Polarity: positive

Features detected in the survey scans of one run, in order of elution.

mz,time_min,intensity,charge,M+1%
169.042,0.31,2.0e4,-,-
146.026,0.31,1.7e4,-,-
126.996,0.31,1.2e4,-,-
323.091,0.31,1.0e4,-,-
168.023,0.31,9.4e3,-,-
168.563,0.31,9.0e3,-,-
300.074,0.31,8.5e3,-,-
274.965,0.31,8.3e3,-,-
73.529,0.31,6.9e3,-,-
240.968,0.31,6.8e3,-,-
303.033,0.31,6.3e3,-,-
198.936,0.31,2.1e4,-,-
109.073,0.31,1.6e4,-,-
171.147,0.31,1.4e4,1,10
126.100,0.31,1.3e4,-,-
216.947,0.31,8.5e3,1,26
147.110,0.32,2.8e4,-,-
156.074,0.32,1.6e4,-,-
84.078,0.32,1.4e4,-,-
304.893,0.32,4.5e4,1,11
191.075,0.32,1.7e4,-,-
556.942,0.32,8.0e3,-,-
139.912,0.32,6.0e3,-,-
422.968,0.32,5.8e3,-,-
336.842,0.33,5.5e4,-,-
358.999,0.33,3.6e4,-,-
374.971,0.33,3.1e4,-,-
472.817,0.33,1.7e4,1,13
594.910,0.33,1.7e4,-,-
456.841,0.33,1.6e4,-,-
343.025,0.33,1.5e4,-,-
578.940,0.33,1.3e4,-,-
338.841,0.33,1.1e4,-,-
526.924,0.33,1.0e4,-,-
540.807,0.33,1.0e4,-,-
556.780,0.33,9.8e3,-,-
624.767,0.33,6.8e3,-,-
524.830,0.33,6.7e3,-,-
692.752,0.33,6.1e3,-,-
378.899,0.33,5.9e3,-,-
676.780,0.33,5.3e3,-,-
376.969,0.33,5.3e3,-,-
442.794,0.33,7.3e4,-,-
276.868,0.33,6.6e4,-,-
358.833,0.33,5.3e4,-,-
526.756,0.33,5.1e4,-,-
562.799,0.33,4.7e4,-,-
578.772,0.33,4.5e4,-,-
292.846,0.33,4.1e4,-,-
342.858,0.33,4.0e4,-,-
496.808,0.33,3.8e4,-,-
646.759,0.33,3.7e4,-,-
394.873,0.33,3.7e4,-,-
428.821,0.33,3.6e4,-,-
188.173,0.33,3.1e4,-,-
124.920,0.33,3.1e4,-,-
242.923,0.33,2.7e4,-,-
662.735,0.33,2.7e4,-,-
462.861,0.33,2.4e4,-,-
714.748,0.33,2.3e4,-,-
546.823,0.33,2.3e4,-,-
594.744,0.33,2.1e4,-,-
798.709,0.33,2.0e4,-,-
275.043,0.33,1.8e4,-,-
216.014,0.33,1.8e4,-,-
480.835,0.33,1.7e4,-,-
814.686,0.33,1.7e4,-,-
782.731,0.33,1.6e4,-,-
882.671,0.33,1.5e4,-,-
580.770,0.33,1.4e4,-,-
746.693,0.33,1.4e4,-,-
614.812,0.33,1.2e4,-,-
664.731,0.33,1.2e4,-,-
950.658,0.33,8.8e3,-,-
748.694,0.33,7.3e3,-,-
106.947,0.33,6.7e3,-,-
407.844,0.34,1.0e4,-,-
387.004,0.34,7.4e3,-,-
212.850,0.34,5.2e4,-,-
196.874,0.34,2.8e4,-,-
151.947,0.34,2.7e4,-,-
217.934,0.34,1.4e4,-,-
213.072,0.34,1.1e4,-,-
214.849,0.34,9.6e3,-,-
156.882,0.34,7.8e3,-,-
280.092,0.35,5.0e4,-,-
364.904,0.35,4.9e4,-,-
162.953,0.35,4.5e4,-,-
366.903,0.35,1.4e4,-,-
180.900,0.35,8.7e3,-,-
369.025,0.35,5.3e4,-,-
348.931,0.35,4.1e4,-,-
185.956,0.35,2.3e4,-,-
399.144,0.35,2.2e4,-,-
332.954,0.35,2.2e4,-,-
353.050,0.35,2.0e4,-,-
170.089,0.35,1.9e4,-,-
441.174,0.35,1.8e4,-,-
146.979,0.35,1.7e4,-,-
137.068,0.35,1.5e4,-,-
290.145,0.35,1.5e4,-,-
110.069,0.35,1.4e4,-,-
169.983,0.35,1.3e4,-,-
140.065,0.35,1.1e4,-,-
374.093,0.35,1.1e4,-,-
405.096,0.35,1.0e4,-,-
350.926,0.35,1.0e4,-,-
331.066,0.35,1.0e4,-,-
341.989,0.35,7.8e3,-,-
184.316,0.36,7.1e4,-,-
259.110,0.36,4.3e4,-,-
124.997,0.36,3.5e4,-,-
205.065,0.36,9.9e3,-,-
291.128,0.36,9.3e3,-,-
304.158,0.36,8.9e3,-,-
86.093,0.36,7.6e3,-,-
103.035,0.36,7.4e3,-,-
301.149,0.36,6.7e3,-,-
383.995,0.36,5.7e3,-,-
235.162,0.36,3.8e4,-,-
148.058,0.36,3.1e4,-,-
126.019,0.36,2.4e4,-,-
84.042,0.36,1.6e4,-,-
298.991,0.36,1.1e4,-,-
549.052,0.36,9.4e3,-,-
160.093,0.36,8.9e3,-,-
512.104,0.36,8.2e3,-,-
159.075,0.36,6.8e3,-,-
565.029,0.36,6.6e3,-,-
290.960,0.36,5.4e3,-,-
344.083,0.37,5.6e4,1,9
118.337,0.37,3.1e4,-,-
114.063,0.37,2.8e4,-,-
383.079,0.37,1.5e4,-,-
366.105,0.37,1.4e4,-,-
306.936,0.37,5.8e3,-,-
404.325,0.37,1.0e4,-,-
370.068,0.37,8.0e3,-,-
83.058,0.37,7.9e3,-,-
479.047,0.37,6.3e3,-,-
501.038,0.37,6.1e3,-,-
449.076,0.38,5.2e4,1,13
203.148,0.38,3.1e4,-,-
269.230,0.38,2.0e4,-,-
487.033,0.38,1.3e4,-,-
663.089,0.38,1.1e4,-,-
543.371,0.38,1.1e4,-,-
503.003,0.38,1.0e4,-,-
138.053,0.38,8.2e3,-,-
100.073,0.38,5.3e3,-,-
116.069,0.38,4.4e4,1,6
298.051,0.38,3.4e4,-,-
641.101,0.38,1.5e4,-,-
274.090,0.38,1.3e4,-,-
427.306,0.38,1.3e4,-,-
141.062,0.38,1.1e4,-,-
332.097,0.38,1.1e4,-,-
292.102,0.38,6.0e3,-,-
705.186,0.39,4.6e4,-,-
348.068,0.39,4.3e4,1,11
247.089,0.39,3.8e4,-,-
689.213,0.39,2.8e4,1,28
867.242,0.39,2.7e4,1,28
230.094,0.39,2.0e4,-,-
362.012,0.39,1.6e4,-,-
332.091,0.39,1.3e4,-,-
308.090,0.39,1.2e4,-,-
324.056,0.39,1.2e4,-,-
305.205,0.39,8.2e3,-,-
506.095,0.39,6.8e3,-,-
430.337,0.39,5.2e3,-,-
484.116,0.40,4.8e4,1,19
112.048,0.40,3.0e4,-,-
188.125,0.40,2.6e4,-,-
851.267,0.40,2.0e4,-,-
136.059,0.40,2.0e4,-,-
522.075,0.40,1.7e4,-,-
560.077,0.40,1.5e4,1,20
346.038,0.40,1.2e4,-,-
515.147,0.40,1.0e4,1,16
330.056,0.40,7.2e3,-,-
187.106,0.40,7.2e3,-,-
598.032,0.40,6.5e3,-,-
176.122,0.40,6.4e3,-,-
596.176,0.40,5.8e3,-,-
347.218,0.40,2.1e4,-,-
192.157,0.40,1.5e4,-,-
139.047,0.40,9.3e3,-,-
172.132,0.40,8.6e3,-,-
405.206,0.40,5.9e3,-,-
327.062,0.40,5.4e3,-,-
234.905,0.40,5.3e3,-,-
204.380,0.41,3.5e4,-,-
134.114,0.41,2.1e4,1,7
182.053,0.41,9.9e3,-,-
275.933,0.41,7.1e3,-,-
321.201,0.41,5.3e3,-,-
316.991,0.42,7.6e3,-,-
203.049,0.42,1.9e4,-,-
204.993,0.43,1.2e4,-,-
